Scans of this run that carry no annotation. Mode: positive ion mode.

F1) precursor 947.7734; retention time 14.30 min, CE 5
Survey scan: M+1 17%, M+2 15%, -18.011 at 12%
132.950	67
615.707	46
633.672	44
676.202	58
697.210	46
796.612	36
831.454	42
866.641	61
875.234	62
947.771	100

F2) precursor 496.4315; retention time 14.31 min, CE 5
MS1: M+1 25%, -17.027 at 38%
68.038	81
140.905	79
161.808	74
185.087	100
233.098	56
344.343	71
398.817	61
447.360	82
479.405	90
481.696	89

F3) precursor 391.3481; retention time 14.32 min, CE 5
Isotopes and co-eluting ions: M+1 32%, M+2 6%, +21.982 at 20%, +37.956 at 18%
104.097	100
149.013	43
152.825	30
175.104	36
177.030	30
238.219	41
333.089	51
342.047	53
375.276	68
391.346	49

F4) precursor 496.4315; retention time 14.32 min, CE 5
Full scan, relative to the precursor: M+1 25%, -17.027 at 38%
223.887	44
326.218	50
401.896	74
403.492	68
433.743	50
435.786	71
443.347	65
449.311	47
470.246	56
496.425	100

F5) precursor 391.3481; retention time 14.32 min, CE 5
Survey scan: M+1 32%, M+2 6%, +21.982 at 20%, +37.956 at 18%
137.077	71
138.863	100
195.113	68
387.227	88
389.054	47
391.344	56

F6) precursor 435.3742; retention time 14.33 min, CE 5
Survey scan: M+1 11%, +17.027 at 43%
70.082	34
92.906	34
145.104	36
185.905	44
280.122	64
307.028	37
336.716	40
357.987	40
421.098	44
435.377	100

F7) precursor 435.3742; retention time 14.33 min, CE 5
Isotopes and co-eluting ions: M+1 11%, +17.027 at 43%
113.843	100
154.162	42
160.820	67
288.794	69
296.338	36
325.387	45
382.995	58
390.343	40
435.371	73
435.380	62

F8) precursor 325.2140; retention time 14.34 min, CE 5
69.095	57
94.072	32
160.979	32
169.893	28
207.058	36
211.964	60
259.160	40
263.173	100
295.205	32
325.216	83

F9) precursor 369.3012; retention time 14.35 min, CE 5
60.014	59
72.028	45
233.220	50
233.861	35
245.910	42
259.844	37
262.848	58
339.128	39
339.179	100
355.068	32

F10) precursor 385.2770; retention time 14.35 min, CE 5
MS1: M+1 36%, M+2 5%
194.775	11
240.093	9
251.086	31
317.213	8
338.290	13
351.005	32
371.203	22
371.233	9
382.705	15
385.277	100

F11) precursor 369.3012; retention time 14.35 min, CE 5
78.909	13
129.052	8
163.105	8
229.933	6
266.999	7
300.789	7
300.943	10
341.811	6
369.302	100

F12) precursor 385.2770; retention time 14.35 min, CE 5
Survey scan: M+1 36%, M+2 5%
112.075	33
130.042	58
134.993	42
248.968	49
253.021	33
259.189	40
293.188	100
366.748	33
382.189	47
385.274	84

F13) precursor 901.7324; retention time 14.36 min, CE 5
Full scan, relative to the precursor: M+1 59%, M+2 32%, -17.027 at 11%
95.030	100
110.034	75
387.306	78
497.490	86
515.419	78
531.068	77
581.359	95
743.748	75
775.261	88
806.845	78

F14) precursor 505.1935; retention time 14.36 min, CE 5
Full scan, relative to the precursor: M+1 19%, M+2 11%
103.936	34
260.718	33
310.142	39
333.883	34
346.944	31
378.413	32
401.425	36
421.131	36
444.341	38
505.195	100

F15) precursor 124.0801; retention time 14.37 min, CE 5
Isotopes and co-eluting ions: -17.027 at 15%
84.037	29
111.082	35
116.004	37
124.081	100

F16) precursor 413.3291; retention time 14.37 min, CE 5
65.939	22
82.117	24
173.112	30
232.809	31
288.107	26
329.022	32
372.167	28
390.655	27
393.730	24
413.326	100

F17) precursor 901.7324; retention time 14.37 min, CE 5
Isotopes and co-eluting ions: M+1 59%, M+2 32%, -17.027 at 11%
266.280	41
546.868	25
547.946	58
635.292	14
666.759	14
762.223	18
867.707	18
880.369	16
890.051	13
901.728	100

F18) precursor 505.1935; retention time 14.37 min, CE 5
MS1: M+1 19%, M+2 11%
104.079	25
216.835	17
262.266	34
263.784	21
343.018	15
373.194	14
419.932	17
430.143	39
493.844	15
505.195	100

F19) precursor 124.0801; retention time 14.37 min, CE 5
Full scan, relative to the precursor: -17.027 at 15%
59.097	19
83.196	18
124.081	100

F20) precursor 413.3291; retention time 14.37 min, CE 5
116.900	47
232.806	30
294.768	38
294.991	36
322.980	36
329.146	62
413.329	100

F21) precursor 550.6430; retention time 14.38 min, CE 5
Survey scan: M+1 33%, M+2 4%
80.999	8
102.075	18
113.108	12
136.911	12
328.238	10
381.187	10
392.688	9
447.069	9
505.914	8
550.643	100

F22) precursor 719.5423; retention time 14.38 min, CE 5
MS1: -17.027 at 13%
393.456	53
432.017	87
440.784	50
455.887	52
461.772	56
476.523	60
509.340	63
556.937	55
618.928	100
663.074	55

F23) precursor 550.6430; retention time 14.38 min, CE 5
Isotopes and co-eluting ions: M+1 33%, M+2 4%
94.894	9
339.953	6
370.024	6
436.059	6
445.706	6
452.267	5
478.772	5
514.768	9
543.423	7
550.643	100

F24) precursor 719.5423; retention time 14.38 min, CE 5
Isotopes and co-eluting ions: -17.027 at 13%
203.000	26
255.032	19
356.850	24
438.920	40
629.208	17
636.859	17
691.207	25
706.091	32
710.566	25
719.540	100

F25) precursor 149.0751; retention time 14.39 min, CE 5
63.003	46
66.913	76
73.963	69
82.929	61
86.004	51
99.862	54
110.065	53
123.050	78
123.982	100
149.077	51

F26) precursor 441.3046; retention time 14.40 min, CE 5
63.964	23
144.893	22
155.817	20
186.184	27
278.181	25
342.882	22
373.455	28
385.184	25
423.384	26
441.302	100

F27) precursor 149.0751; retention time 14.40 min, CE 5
51.904	100
121.054	42
149.075	33

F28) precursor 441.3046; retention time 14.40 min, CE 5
175.122	66
226.872	100
286.296	36
305.899	40
308.700	55
319.098	36
324.876	36
380.432	64
398.702	96
441.308	97

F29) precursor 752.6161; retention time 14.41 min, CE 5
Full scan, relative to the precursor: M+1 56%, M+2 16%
74.900	29
306.967	31
352.729	27
370.263	25
401.090	25
612.027	26
640.841	39
652.078	26
691.942	27
752.618	100

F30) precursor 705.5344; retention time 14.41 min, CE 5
345.171	62
348.166	65
366.302	90
504.097	44
525.120	100
531.358	49
606.367	49
617.519	86
635.968	56
705.526	46

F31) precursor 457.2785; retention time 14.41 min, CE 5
309.040	8
334.274	25
387.173	7
418.151	11
426.149	14
426.271	14
443.053	14
457.279	100

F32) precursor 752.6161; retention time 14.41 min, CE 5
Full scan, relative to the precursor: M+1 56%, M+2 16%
112.039	16
182.977	18
227.196	100
268.315	16
329.770	14
336.816	10
422.155	16
517.675	14
595.226	13
752.622	43

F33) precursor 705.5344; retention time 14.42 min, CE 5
90.104	55
180.779	81
212.240	100
475.660	44
527.912	51
558.865	37
567.643	47
642.752	37
651.469	42
658.041	65

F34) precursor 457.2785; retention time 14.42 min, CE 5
95.866	100
116.088	67
252.871	96
271.338	75
369.069	71
374.363	62
389.886	62

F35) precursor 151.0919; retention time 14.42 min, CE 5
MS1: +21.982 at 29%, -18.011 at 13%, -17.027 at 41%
60.974	56
68.017	49
106.119	62
110.067	71
112.080	97
116.844	59
126.095	100
128.021	85
149.143	51
151.090	85

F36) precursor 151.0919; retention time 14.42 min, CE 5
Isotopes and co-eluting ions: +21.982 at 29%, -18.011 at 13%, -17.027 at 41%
63.978	45
71.036	38
108.076	80
110.065	71
124.078	53
139.874	53
140.148	100
151.090	84

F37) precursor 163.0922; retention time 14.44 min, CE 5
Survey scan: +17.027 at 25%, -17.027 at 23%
58.061	22
86.941	20
86.988	53
105.028	18
107.096	48
114.093	20
122.065	100
137.151	37
138.018	59
163.090	89

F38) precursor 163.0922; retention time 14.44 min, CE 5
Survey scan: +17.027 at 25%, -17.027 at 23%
97.028	45
98.054	37
106.899	25
109.052	54
113.079	29
121.042	38
124.086	42
148.020	38
156.123	26
163.091	100

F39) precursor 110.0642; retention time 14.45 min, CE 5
59.988	35
67.021	57
74.945	46
106.847	34
110.065	100

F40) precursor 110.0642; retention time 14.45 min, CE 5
55.971	24
73.936	20
89.062	35
97.065	16
110.064	100

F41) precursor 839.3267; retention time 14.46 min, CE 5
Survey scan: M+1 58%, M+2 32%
348.341	22
353.211	18
647.938	22
655.089	17
674.192	25
688.660	21
714.395	19
751.987	17
760.224	20
839.324	100

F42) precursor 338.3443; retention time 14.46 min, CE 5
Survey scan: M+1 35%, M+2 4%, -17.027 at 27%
190.036	14
190.119	11
205.152	17
212.076	10
212.137	29
213.116	10
249.909	20
338.343	100

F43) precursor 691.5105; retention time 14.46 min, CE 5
54.965	74
162.836	88
240.987	71
314.905	62
314.961	59
612.733	88
649.830	85
656.169	85
662.422	100
674.327	76

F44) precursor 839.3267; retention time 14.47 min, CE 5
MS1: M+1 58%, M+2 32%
109.946	25
156.099	15
361.959	14
436.151	15
441.767	25
508.782	20
577.375	43
694.563	18
746.509	16
839.333	100

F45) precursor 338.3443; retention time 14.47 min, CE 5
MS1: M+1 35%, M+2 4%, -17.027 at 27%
124.111	75
124.916	56
170.145	56
183.184	59
203.987	100
204.007	75
291.203	47
301.073	59
321.205	81

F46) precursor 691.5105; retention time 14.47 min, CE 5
122.913	19
405.831	24
417.134	17
446.804	26
588.779	41
627.146	100
660.128	38
691.512	42

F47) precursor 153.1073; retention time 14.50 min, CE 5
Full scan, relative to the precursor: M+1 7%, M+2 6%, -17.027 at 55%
51.905	22
58.007	13
86.063	23
109.081	36
110.095	17
117.114	17
117.975	46
119.032	22
125.104	38
153.107	100

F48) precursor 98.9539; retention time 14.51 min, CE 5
93.272	100

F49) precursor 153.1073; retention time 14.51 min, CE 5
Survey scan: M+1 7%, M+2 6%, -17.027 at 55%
84.047	69
110.063	64
112.078	92
136.046	54
136.077	100

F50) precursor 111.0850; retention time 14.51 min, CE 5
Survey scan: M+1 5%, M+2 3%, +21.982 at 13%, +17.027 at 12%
51.079	33
61.005	67
70.058	74
72.930	33
77.010	63
87.919	48
90.084	43
105.993	46
111.083	100

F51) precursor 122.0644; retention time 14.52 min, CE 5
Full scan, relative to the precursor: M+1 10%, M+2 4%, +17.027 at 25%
76.105	43
93.038	27
122.063	100

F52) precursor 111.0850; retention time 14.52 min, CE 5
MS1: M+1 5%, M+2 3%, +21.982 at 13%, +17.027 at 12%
70.058	18
111.084	100

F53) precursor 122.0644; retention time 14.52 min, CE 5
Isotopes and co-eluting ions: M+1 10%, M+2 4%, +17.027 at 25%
63.262	48
74.800	27
122.066	100

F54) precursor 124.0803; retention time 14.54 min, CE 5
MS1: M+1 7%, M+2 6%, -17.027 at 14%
59.007	40
66.045	23
69.933	14
75.917	27
98.954	15
100.868	21
102.020	17
102.953	15
107.872	19
124.082	100

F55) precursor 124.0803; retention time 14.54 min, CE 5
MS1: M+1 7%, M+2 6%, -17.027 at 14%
57.974	16
61.890	15
81.038	14
83.053	20
108.049	23
124.078	100

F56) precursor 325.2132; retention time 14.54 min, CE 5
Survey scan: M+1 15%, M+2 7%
61.964	51
142.156	52
145.085	61
195.793	65
204.151	51
245.228	78
285.694	69
308.813	100
315.295	49
325.212	66

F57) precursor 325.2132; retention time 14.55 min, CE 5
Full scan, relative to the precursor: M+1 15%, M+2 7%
172.045	49
223.111	32
233.275	22
234.811	44
248.892	40
280.263	26
287.923	32
293.901	28
303.683	100
325.216	29

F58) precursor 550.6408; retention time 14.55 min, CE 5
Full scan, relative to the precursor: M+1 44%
120.108	30
161.028	20
230.174	21
273.841	18
428.511	20
497.164	19
511.551	19
513.589	17
528.243	19
550.639	100

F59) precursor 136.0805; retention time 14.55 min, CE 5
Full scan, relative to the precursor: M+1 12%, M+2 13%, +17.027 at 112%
91.045	26
95.049	20
98.954	100
110.066	43

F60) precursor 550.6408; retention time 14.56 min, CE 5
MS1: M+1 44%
76.965	8
122.917	13
193.069	15
196.113	13
198.921	9
405.198	10
425.503	10
452.423	18
464.525	9
550.642	100

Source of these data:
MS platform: Waters SYNAPT G2-S
